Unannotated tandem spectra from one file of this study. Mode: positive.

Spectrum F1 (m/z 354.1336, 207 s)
354.1336 100

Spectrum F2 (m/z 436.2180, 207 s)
436.2179 100

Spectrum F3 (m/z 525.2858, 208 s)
525.2859 100

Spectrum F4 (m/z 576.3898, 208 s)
576.3898 100

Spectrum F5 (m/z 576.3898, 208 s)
576.3894 100
538.6467 2
398.3607 2
348.7847 2
253.1961 3
191.9454 2
162.1282 2
82.9036 2
64.0438 5
60.9647 2

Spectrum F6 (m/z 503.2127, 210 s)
503.2127 100

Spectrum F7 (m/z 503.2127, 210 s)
503.2090 100
462.8440 8
401.1809 9
368.2060 7
341.8867 10
331.1007 16
323.1278 15
311.1277 20
291.1016 8
259.0789 13
203.0533 15
201.0368 17
199.0295 8
185.0426 8
184.0353 17
175.0753 35
137.0595 49
96.0185 12
85.0291 7
84.0185 10

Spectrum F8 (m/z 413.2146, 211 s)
413.2146 100

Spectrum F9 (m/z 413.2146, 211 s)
413.2150 100
252.1586 2
95.8873 2

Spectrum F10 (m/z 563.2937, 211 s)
563.2936 100

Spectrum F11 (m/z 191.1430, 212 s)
191.1430 100

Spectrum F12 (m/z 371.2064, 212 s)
371.2064 100

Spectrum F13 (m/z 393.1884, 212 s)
393.1883 100

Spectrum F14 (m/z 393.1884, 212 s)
393.1882 100
363.2502 1

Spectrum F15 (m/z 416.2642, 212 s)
416.2642 100

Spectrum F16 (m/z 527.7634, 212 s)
527.7633 100

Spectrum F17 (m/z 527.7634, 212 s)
527.7632 100
231.0809 4
213.5166 4
96.8380 6

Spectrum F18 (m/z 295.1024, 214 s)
295.1024 100

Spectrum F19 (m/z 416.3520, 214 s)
416.3522 100

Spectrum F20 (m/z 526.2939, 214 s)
526.2939 100
525.2870 1

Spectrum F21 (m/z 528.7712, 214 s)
528.7712 100

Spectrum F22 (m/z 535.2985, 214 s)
535.2986 100

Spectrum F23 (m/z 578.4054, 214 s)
578.4053 100

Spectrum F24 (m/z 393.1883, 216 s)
393.1882 100

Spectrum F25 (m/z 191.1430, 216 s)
191.1430 100

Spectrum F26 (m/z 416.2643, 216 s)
416.2643 100

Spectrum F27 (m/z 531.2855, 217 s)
531.2858 100

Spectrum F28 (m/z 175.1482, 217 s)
175.1482 100

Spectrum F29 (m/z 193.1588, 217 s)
193.1588 100

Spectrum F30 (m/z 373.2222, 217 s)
373.2221 100
